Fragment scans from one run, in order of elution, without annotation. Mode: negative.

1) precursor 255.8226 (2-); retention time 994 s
mz:
219.845
rel. int.:
999

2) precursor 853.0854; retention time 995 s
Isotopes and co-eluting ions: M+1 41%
mz:
853.090; 60.947; 213.015; 701.167; 490.563; 224.180
rel. int.:
999; 241; 190; 143; 92; 81

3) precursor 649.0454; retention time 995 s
mz:
649.046; 435.023; 213.015; 629.039; 347.013; 60.947; 367.016; 580.045; 387.024; 60.944; 121.109; 501.011; 120.076
rel. int.:
999; 219; 37; 30; 27; 26; 23; 21; 19; 15; 15; 13; 10

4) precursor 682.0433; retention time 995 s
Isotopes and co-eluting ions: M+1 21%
mz:
453.034; 682.045; 213.014; 143.011; 650.053; 229.010; 92.995; 239.012; 452.038
rel. int.:
999; 450; 408; 185; 97; 59; 53; 48; 39

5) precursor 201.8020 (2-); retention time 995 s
mz:
164.836; 201.802; 166.833; 159.893
rel. int.:
999; 823; 317; 92

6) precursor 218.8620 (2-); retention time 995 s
mz:
160.842; 198.981; 174.990; 178.992; 198.998; 170.987; 201.835; 175.037; 190.993; 158.893; 60.595; 132.989; 202.887; 201.879
rel. int.:
999; 983; 972; 959; 883; 524; 480; 413; 344; 293; 286; 278; 249; 247

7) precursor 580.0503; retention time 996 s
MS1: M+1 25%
mz:
580.050; 367.035; 559.036; 560.046; 491.047; 511.039; 452.023; 347.030; 540.037; 365.974
rel. int.:
999; 81; 22; 18; 16; 8; 6; 5; 5; 5

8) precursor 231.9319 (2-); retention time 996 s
mz:
175.942; 99.925; 115.920; 187.942; 116.928; 143.951; 186.934; 142.944; 100.933; 129.936; 144.923; 84.938; 127.870; 157.931
rel. int.:
999; 886; 663; 632; 544; 445; 415; 347; 344; 323; 281; 231; 180; 150

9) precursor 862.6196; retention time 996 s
mz:
60.946; 701.618; 60.942; 213.016; 701.743; 800.535; 260.152
rel. int.:
999; 954; 916; 909; 872; 686; 556

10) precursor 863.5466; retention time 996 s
mz:
219.062; 213.015; 435.026; 95.896; 648.938; 811.315; 141.881; 822.958; 138.026; 92.082
rel. int.:
999; 341; 253; 228; 220; 207; 204; 201; 193; 189

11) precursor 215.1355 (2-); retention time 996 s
mz:
125.872; 182.860; 194.988; 157.863; 166.992; 219.061; 128.995; 219.037; 195.006; 153.129; 60.592; 197.118; 126.881; 116.995
rel. int.:
999; 676; 552; 320; 290; 169; 133; 131; 130; 112; 104; 97; 96; 93

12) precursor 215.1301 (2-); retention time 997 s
mz:
125.872; 182.859; 194.987; 166.992; 157.862; 219.062; 215.129; 128.996; 153.128; 195.006; 159.042; 60.592; 197.119; 82.440
rel. int.:
999; 755; 651; 381; 313; 311; 192; 177; 153; 143; 120; 119; 82; 82

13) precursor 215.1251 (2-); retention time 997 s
mz:
125.872; 182.859; 194.987; 166.992; 157.863; 116.995; 128.995; 153.128; 215.128; 60.944; 60.948; 197.119; 195.005; 159.041
rel. int.:
999; 825; 670; 357; 299; 193; 190; 164; 163; 143; 137; 132; 131; 125

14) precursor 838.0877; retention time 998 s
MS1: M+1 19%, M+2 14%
mz:
838.080; 283.265; 394.080; 370.682; 359.773; 152.995; 557.308; 103.916; 70.994
rel. int.:
999; 476; 339; 324; 323; 322; 285; 267; 239

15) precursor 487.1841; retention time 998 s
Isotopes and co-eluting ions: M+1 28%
mz:
259.107; 487.184; 73.040; 60.947; 173.059; 259.957; 89.918
rel. int.:
999; 679; 637; 202; 109; 68; 55

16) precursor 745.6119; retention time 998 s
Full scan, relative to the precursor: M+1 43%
mz:
281.248; 152.996; 60.942; 78.958; 385.388; 475.194; 112.057
rel. int.:
999; 489; 463; 325; 218; 211; 197

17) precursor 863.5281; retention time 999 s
mz:
214.993; 301.703; 213.014; 60.951; 60.948; 642.297; 461.295; 349.245; 224.986; 776.617
rel. int.:
999; 156; 137; 98; 83; 74; 73; 69; 64; 61

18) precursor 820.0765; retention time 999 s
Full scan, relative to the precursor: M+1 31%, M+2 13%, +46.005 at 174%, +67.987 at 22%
mz:
820.078; 60.948; 236.084; 125.133
rel. int.:
999; 231; 123; 100

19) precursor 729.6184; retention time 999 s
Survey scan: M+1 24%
mz:
301.705; 60.946; 703.223; 401.249; 389.740; 78.958; 374.915; 559.096; 549.375; 298.315; 204.785; 171.215
rel. int.:
999; 863; 717; 662; 559; 530; 443; 419; 396; 384; 371; 359

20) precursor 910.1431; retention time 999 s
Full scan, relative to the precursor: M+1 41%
mz:
910.140; 283.318; 197.666; 253.523; 77.347; 120.756
rel. int.:
999; 899; 763; 760; 742; 725

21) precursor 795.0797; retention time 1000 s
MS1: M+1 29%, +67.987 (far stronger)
mz:
795.076; 60.946; 701.551; 705.052; 60.949; 204.200
rel. int.:
999; 630; 517; 264; 241; 215

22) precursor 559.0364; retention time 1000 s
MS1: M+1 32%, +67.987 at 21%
mz:
559.036; 218.084; 539.022; 519.803; 301.705; 123.155; 243.732
rel. int.:
999; 58; 24; 15; 13; 13; 12

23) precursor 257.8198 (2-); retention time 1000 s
mz:
221.842; 219.845; 218.065
rel. int.:
999; 467; 45

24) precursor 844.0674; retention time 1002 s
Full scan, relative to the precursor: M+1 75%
mz:
60.946; 701.547; 844.061; 160.843; 316.285; 537.938; 441.124; 384.717; 213.041; 217.002; 431.204
rel. int.:
999; 682; 479; 455; 347; 326; 322; 318; 314; 311; 306

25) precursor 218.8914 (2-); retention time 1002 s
mz:
174.990; 160.842; 198.981; 199.000; 178.993; 170.987; 190.993; 175.038; 132.990; 201.835; 159.892; 158.893; 60.953; 60.596
rel. int.:
999; 764; 625; 589; 546; 462; 294; 285; 252; 196; 172; 165; 141; 133

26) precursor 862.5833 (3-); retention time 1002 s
mz:
702.394; 198.431; 2024.368; 831.230; 632.896; 714.537; 458.481
rel. int.:
999; 661; 626; 601; 564; 531; 519

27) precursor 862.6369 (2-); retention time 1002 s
mz:
60.943; 702.368; 169.244; 196.898; 200.452; 213.013; 388.405; 159.753; 541.302; 141.018
rel. int.:
999; 436; 394; 392; 377; 370; 363; 358; 352; 345

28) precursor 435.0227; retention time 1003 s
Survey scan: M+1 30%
mz:
435.023; 327.005; 415.018; 347.014; 60.945; 395.003; 60.949; 374.990; 306.999; 152.996; 367.021
rel. int.:
999; 26; 22; 20; 9; 7; 7; 7; 5; 5; 5

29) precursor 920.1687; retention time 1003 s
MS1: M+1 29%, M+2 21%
mz:
215.269; 920.159; 170.019; 464.943; 868.105; 116.883
rel. int.:
999; 180; 178; 149; 123; 122

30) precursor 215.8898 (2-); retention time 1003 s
mz:
125.872; 157.863; 219.037; 60.592; 126.880; 170.869; 153.127
rel. int.:
999; 264; 126; 49; 40; 35; 33

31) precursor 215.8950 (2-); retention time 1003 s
mz:
125.872; 157.863; 219.031; 126.880; 60.592; 122.893; 127.869; 107.349
rel. int.:
999; 296; 153; 76; 56; 37; 33; 31

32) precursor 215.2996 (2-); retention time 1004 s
mz:
125.872; 182.860; 157.862; 194.987; 166.992; 219.055; 195.007; 128.995; 159.043; 116.995; 126.880; 153.128; 60.592; 197.118
rel. int.:
999; 372; 359; 336; 244; 185; 103; 91; 76; 75; 70; 70; 53; 53

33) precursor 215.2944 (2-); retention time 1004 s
mz:
125.873; 157.862; 194.988; 182.859; 166.992; 60.945; 195.006; 159.042; 171.101; 128.995; 116.995; 126.880; 197.117; 64.997
rel. int.:
999; 315; 307; 271; 223; 106; 84; 78; 68; 65; 58; 55; 47; 41

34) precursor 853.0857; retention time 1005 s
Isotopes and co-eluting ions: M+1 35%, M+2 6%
mz:
853.089; 301.704; 60.947; 60.944; 706.073; 427.992; 213.018
rel. int.:
999; 215; 190; 116; 99; 90; 80

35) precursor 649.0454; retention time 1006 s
mz:
649.046; 435.023; 629.041; 213.015; 347.011; 387.025; 580.050; 60.947; 521.021; 367.018; 60.944; 71.937; 71.915; 106.096
rel. int.:
999; 190; 43; 34; 29; 23; 21; 20; 18; 17; 16; 13; 10; 10

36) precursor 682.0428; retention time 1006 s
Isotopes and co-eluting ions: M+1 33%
mz:
453.033; 682.042; 213.014; 143.011; 650.055; 229.009; 60.954; 60.951; 239.012; 407.032; 315.152; 591.469
rel. int.:
999; 541; 392; 236; 96; 68; 56; 48; 38; 36; 34; 33

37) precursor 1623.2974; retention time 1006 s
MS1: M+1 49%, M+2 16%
mz:
219.444; 1623.299; 135.585; 178.966; 179.387; 126.707; 183.718
rel. int.:
999; 715; 309; 293; 283; 272; 263

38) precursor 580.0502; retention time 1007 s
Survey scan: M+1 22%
mz:
580.050; 367.037; 560.042; 559.037; 491.045; 347.029; 511.038; 304.959; 235.242
rel. int.:
999; 81; 25; 22; 16; 9; 7; 6; 5

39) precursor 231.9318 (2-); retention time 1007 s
mz:
175.941; 99.925; 115.920; 187.942; 186.934; 116.928; 143.951; 100.933; 142.944; 127.869; 129.936; 84.938; 144.923; 147.946
rel. int.:
999; 991; 682; 617; 481; 473; 430; 355; 303; 270; 264; 240; 224; 154

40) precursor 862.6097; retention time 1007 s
mz:
60.946; 702.198; 213.015; 175.057; 570.243; 751.357; 441.071; 466.824; 118.923; 148.892; 74.968
rel. int.:
999; 945; 655; 516; 462; 426; 398; 366; 364; 360; 337

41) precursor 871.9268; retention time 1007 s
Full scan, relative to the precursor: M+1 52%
mz:
708.897; 60.952; 147.981; 227.180; 186.967
rel. int.:
999; 748; 289; 273; 270

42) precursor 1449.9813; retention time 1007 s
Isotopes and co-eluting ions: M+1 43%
mz:
279.232; 152.996; 281.249; 709.075; 277.216; 708.931; 927.862; 253.283; 112.883; 161.826; 157.962; 102.129
rel. int.:
999; 681; 597; 552; 497; 489; 309; 276; 274; 258; 255; 236

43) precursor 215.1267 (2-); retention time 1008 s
mz:
125.873; 182.859; 194.987; 166.992; 157.862; 215.129; 219.055; 195.007; 128.995; 60.594; 116.995; 187.000; 159.042; 153.128
rel. int.:
999; 663; 587; 377; 348; 245; 191; 156; 134; 118; 100; 99; 99; 93

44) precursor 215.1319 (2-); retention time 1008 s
mz:
125.872; 194.988; 182.859; 157.863; 166.993; 215.130; 60.946; 128.995; 195.006; 159.043; 197.119; 99.925; 171.103; 225.693
rel. int.:
999; 493; 449; 300; 259; 158; 140; 107; 98; 77; 72; 71; 68; 58

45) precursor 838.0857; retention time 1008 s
mz:
838.076; 218.928; 283.266; 218.954; 152.995; 78.958; 121.051; 135.107; 67.943; 100.870; 95.089
rel. int.:
999; 696; 548; 455; 289; 277; 244; 201; 182; 181; 163

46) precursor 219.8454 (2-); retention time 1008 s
mz:
219.846; 160.842; 201.835; 202.887; 159.893; 129.866; 184.876; 201.880; 143.899; 60.595; 161.857; 177.903
rel. int.:
999; 126; 21; 16; 15; 15; 13; 9; 8; 7; 6; 6

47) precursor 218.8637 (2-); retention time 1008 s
mz:
174.990; 160.842; 199.000; 198.982; 170.987; 190.993; 178.992; 201.835; 158.893; 132.990; 60.595; 175.037; 60.670; 179.010
rel. int.:
999; 858; 642; 582; 486; 479; 433; 293; 213; 169; 157; 144; 134; 134

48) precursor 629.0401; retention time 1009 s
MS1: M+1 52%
mz:
629.040; 609.034; 60.945; 60.948; 549.012; 200.763
rel. int.:
999; 21; 20; 19; 12; 9

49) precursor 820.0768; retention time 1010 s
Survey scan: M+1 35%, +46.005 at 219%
mz:
820.074; 219.066; 152.995; 198.025; 120.839; 646.499; 272.119; 236.795
rel. int.:
999; 573; 140; 137; 120; 119; 116; 112

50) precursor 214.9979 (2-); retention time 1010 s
mz:
125.872; 182.859; 194.987; 166.993; 157.863; 195.006; 153.128; 159.043; 128.995; 219.066; 116.995; 171.102; 186.999; 164.996
rel. int.:
999; 780; 739; 421; 251; 195; 175; 169; 163; 148; 142; 116; 114; 110

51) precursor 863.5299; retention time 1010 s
mz:
219.073; 213.014; 447.100; 318.051; 294.308
rel. int.:
999; 385; 274; 268; 264

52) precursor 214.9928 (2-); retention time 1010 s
mz:
214.994; 125.873; 182.859; 194.987; 166.992; 157.863; 219.045; 128.995; 219.071; 159.043; 195.005; 60.591; 116.995; 126.882
rel. int.:
999; 775; 648; 477; 347; 263; 207; 133; 121; 94; 84; 83; 80; 79

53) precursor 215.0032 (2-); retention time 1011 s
mz:
125.872; 182.859; 194.987; 157.863; 166.993; 128.995; 195.007; 153.128; 60.944; 60.947; 159.042; 197.119; 116.995; 64.999
rel. int.:
999; 643; 573; 296; 293; 188; 183; 158; 124; 114; 113; 109; 99; 70

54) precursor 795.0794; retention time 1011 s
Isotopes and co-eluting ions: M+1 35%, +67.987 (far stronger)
mz:
795.077; 60.947; 701.400; 301.710; 213.015; 78.958; 168.084; 358.299; 136.108; 307.781
rel. int.:
999; 323; 310; 293; 232; 219; 176; 176; 150; 146

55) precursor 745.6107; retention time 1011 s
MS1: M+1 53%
mz:
281.249; 152.996; 60.948; 702.094; 78.958; 282.254; 60.945; 517.858; 111.104; 215.207
rel. int.:
999; 694; 471; 431; 419; 286; 268; 242; 201; 201

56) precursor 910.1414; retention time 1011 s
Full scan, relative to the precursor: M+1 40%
mz:
301.657; 702.170; 156.661; 292.900
rel. int.:
999; 688; 394; 360

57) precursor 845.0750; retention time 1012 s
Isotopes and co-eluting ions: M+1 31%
mz:
845.072; 60.947; 302.032; 611.045; 66.996
rel. int.:
999; 777; 357; 331; 297

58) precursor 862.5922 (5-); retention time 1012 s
mz:
3596.108; 2296.267; 378.482
rel. int.:
999; 602; 530

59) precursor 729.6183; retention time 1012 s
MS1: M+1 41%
mz:
215.203; 78.958; 401.246; 265.257
rel. int.:
999; 143; 122; 121

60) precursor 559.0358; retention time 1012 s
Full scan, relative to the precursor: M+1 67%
mz:
559.036; 215.183; 215.210; 539.025; 519.016; 237.730; 121.003; 50.986; 139.984
rel. int.:
999; 122; 53; 22; 12; 12; 12; 11; 11

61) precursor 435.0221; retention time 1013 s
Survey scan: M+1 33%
mz:
435.023; 327.006; 415.021; 347.013; 60.946; 395.009; 374.991; 152.995; 367.019
rel. int.:
999; 25; 23; 23; 10; 8; 7; 6; 5

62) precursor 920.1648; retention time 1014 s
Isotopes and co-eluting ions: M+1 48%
mz:
920.166; 219.055; 219.030; 648.347; 743.639; 834.941; 552.286; 116.091; 275.212; 421.024
rel. int.:
999; 786; 762; 472; 440; 421; 385; 378; 370; 352

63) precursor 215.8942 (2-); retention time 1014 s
mz:
125.872; 157.863; 219.045; 126.880; 61.987; 60.595
rel. int.:
999; 276; 105; 77; 34; 31

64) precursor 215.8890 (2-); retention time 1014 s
mz:
125.872; 157.862; 219.039; 126.881; 60.594; 170.871; 127.870; 82.447; 187.757; 57.103; 163.794
rel. int.:
999; 299; 148; 72; 53; 43; 37; 33; 31; 31; 31

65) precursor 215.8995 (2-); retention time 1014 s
mz:
125.872; 157.862; 219.036; 126.880; 170.870; 60.591; 61.987; 127.870
rel. int.:
999; 273; 117; 74; 39; 33; 33; 31

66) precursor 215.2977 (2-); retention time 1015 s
mz:
125.872; 157.863; 194.988; 182.860; 166.992; 128.995; 60.859; 126.880; 159.042; 195.007; 60.862; 116.995; 125.846; 153.128
rel. int.:
999; 318; 294; 245; 162; 107; 72; 71; 66; 63; 48; 47; 39; 37

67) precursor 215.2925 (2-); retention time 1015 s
mz:
125.873; 194.988; 157.862; 182.860; 166.992; 126.881; 219.057; 128.995; 195.007; 159.042; 219.031; 171.102; 153.129; 116.995
rel. int.:
999; 343; 309; 301; 141; 113; 87; 85; 80; 66; 61; 50; 48; 43

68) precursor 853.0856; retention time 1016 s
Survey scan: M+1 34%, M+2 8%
mz:
853.091; 701.839; 213.015; 60.947; 301.706; 60.944; 383.791; 611.669; 201.181
rel. int.:
999; 186; 181; 180; 157; 121; 101; 97; 82

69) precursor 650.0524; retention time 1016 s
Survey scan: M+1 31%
mz:
650.051; 213.014; 435.024; 436.027; 367.021; 60.944; 60.948; 328.013; 347.011; 387.025; 484.304; 156.004; 64.026; 170.107
rel. int.:
999; 183; 116; 76; 65; 47; 36; 36; 32; 26; 24; 22; 21; 21

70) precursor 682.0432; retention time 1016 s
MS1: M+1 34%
mz:
453.033; 682.043; 213.014; 143.011; 650.052; 229.010; 239.013; 92.995; 403.041; 407.029; 572.434
rel. int.:
999; 527; 451; 219; 91; 67; 66; 56; 47; 35; 31

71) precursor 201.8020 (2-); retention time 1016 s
mz:
164.836; 201.802; 166.833; 159.893
rel. int.:
999; 813; 323; 244

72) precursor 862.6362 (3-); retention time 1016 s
mz:
2259.232; 1317.199; 664.087; 701.551; 2133.405; 2000.147; 561.016
rel. int.:
999; 984; 982; 969; 947; 892; 795

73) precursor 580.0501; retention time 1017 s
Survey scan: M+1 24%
mz:
580.050; 367.035; 559.038; 491.047; 560.044; 471.030; 347.026; 540.036
rel. int.:
999; 96; 21; 20; 18; 9; 6; 6

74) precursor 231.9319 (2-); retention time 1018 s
mz:
175.942; 99.925; 115.920; 187.942; 116.928; 186.934; 143.952; 100.933; 129.936; 142.944; 127.869; 144.923; 84.938; 147.946
rel. int.:
999; 980; 665; 643; 560; 516; 472; 444; 360; 356; 302; 259; 218; 159

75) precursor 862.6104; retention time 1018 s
mz:
60.944; 213.015; 702.299; 511.573; 115.065; 239.822; 328.996
rel. int.:
999; 645; 581; 516; 470; 454; 402

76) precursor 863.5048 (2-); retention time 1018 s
mz:
60.946; 213.015; 701.837; 155.029; 79.074; 65.823; 181.847; 455.396; 69.221; 262.833; 141.847; 453.856
rel. int.:
999; 779; 509; 429; 426; 407; 395; 386; 377; 365; 328; 323

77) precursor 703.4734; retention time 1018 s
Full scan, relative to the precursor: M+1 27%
mz:
239.239; 78.958; 375.230; 60.943; 701.857; 399.107; 152.996
rel. int.:
999; 921; 847; 424; 296; 153; 142

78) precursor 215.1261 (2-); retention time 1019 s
mz:
125.873; 182.860; 194.987; 157.862; 166.993; 219.057; 215.129; 128.995; 159.043; 195.006; 153.127; 60.592; 116.995; 126.881
rel. int.:
999; 495; 459; 382; 292; 212; 175; 128; 127; 102; 97; 96; 88; 69

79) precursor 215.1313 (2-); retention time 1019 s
mz:
125.872; 194.988; 182.859; 166.993; 157.863; 215.129; 60.946; 128.995; 195.006; 197.118; 159.042; 126.880; 171.102; 209.680
rel. int.:
999; 444; 409; 306; 227; 166; 112; 104; 102; 93; 92; 88; 67; 57

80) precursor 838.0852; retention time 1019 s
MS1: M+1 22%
mz:
218.934; 838.087; 283.265; 152.995; 564.508; 436.143; 472.879; 170.817; 737.254; 553.291
rel. int.:
999; 905; 397; 370; 261; 261; 254; 253; 232; 210

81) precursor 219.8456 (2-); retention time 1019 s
mz:
219.846; 160.842; 201.835; 159.893; 129.867; 202.887; 184.876; 143.898; 158.886; 60.949; 60.952; 166.866; 72.622; 201.880
rel. int.:
999; 150; 26; 21; 18; 15; 15; 11; 10; 10; 10; 6; 5; 5

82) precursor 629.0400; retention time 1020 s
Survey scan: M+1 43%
mz:
629.040; 609.036; 60.948; 416.033; 189.996; 60.945; 181.129; 347.888; 227.197; 78.001
rel. int.:
999; 24; 23; 14; 12; 11; 11; 11; 11; 10

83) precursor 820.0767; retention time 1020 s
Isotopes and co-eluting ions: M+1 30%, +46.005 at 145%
mz:
820.080; 217.145; 604.341; 701.966; 484.707; 282.811; 511.031; 401.187; 99.952
rel. int.:
999; 148; 140; 134; 133; 131; 131; 123; 110

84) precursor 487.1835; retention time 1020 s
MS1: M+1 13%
mz:
259.107; 73.040; 487.184; 216.982; 85.040; 426.984; 173.058; 116.935; 322.993; 268.942; 56.046
rel. int.:
999; 871; 732; 566; 128; 90; 86; 83; 82; 73; 66

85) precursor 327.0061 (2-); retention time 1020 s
mz:
327.006; 307.001; 286.992; 301.655; 60.954; 240.988; 278.986; 60.951; 239.012; 51.875; 71.625; 128.238
rel. int.:
999; 227; 106; 62; 26; 23; 20; 20; 17; 14; 14; 13

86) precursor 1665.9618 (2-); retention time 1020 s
mz:
712.118; 301.710; 631.051; 684.295
rel. int.:
999; 830; 304; 244

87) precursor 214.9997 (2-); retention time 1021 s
mz:
125.872; 194.987; 182.860; 166.992; 157.862; 219.050; 195.006; 116.994; 128.995; 197.118; 170.945; 159.042; 153.127; 57.763
rel. int.:
999; 741; 623; 344; 256; 199; 178; 163; 149; 126; 115; 105; 97; 89

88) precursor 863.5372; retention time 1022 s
mz:
60.945; 702.156; 213.014; 60.948; 417.147; 702.030; 75.091; 144.150; 408.375; 201.139; 98.919
rel. int.:
999; 758; 707; 612; 470; 447; 446; 421; 418; 397; 373

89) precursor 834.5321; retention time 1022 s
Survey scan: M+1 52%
mz:
283.265; 152.995; 78.958; 60.946; 419.259; 701.990; 787.642; 526.207; 473.559; 64.983; 149.070; 180.799
rel. int.:
999; 449; 225; 188; 123; 95; 90; 82; 80; 76; 75; 68

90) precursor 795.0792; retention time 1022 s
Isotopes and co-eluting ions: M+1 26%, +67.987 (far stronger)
mz:
795.083; 60.946; 701.881; 668.896; 769.423; 117.132; 121.095; 152.994
rel. int.:
999; 480; 250; 232; 222; 185; 185; 171

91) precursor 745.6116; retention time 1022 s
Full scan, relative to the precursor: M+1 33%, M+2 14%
mz:
281.248; 152.995; 701.930; 60.944; 78.958; 60.941; 701.806; 483.390; 210.958; 336.935; 113.055
rel. int.:
999; 579; 386; 385; 330; 275; 272; 218; 208; 182; 178

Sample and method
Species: Danio rerio
MS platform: Thermo Q Exactive HF-X Orbitrap
Preparation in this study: Whole zebrafish (4 weeks) homogenized in MTBE/methanol/water; upper phase dried, reconstituted in IPA. Reversed-phase C18 UPLC, Q Exactive, positive/negative switching, data-dependent MS/MS; LipidSearch.
Time: 4 weeks
Material: muscle
Genotype: wild type
Method: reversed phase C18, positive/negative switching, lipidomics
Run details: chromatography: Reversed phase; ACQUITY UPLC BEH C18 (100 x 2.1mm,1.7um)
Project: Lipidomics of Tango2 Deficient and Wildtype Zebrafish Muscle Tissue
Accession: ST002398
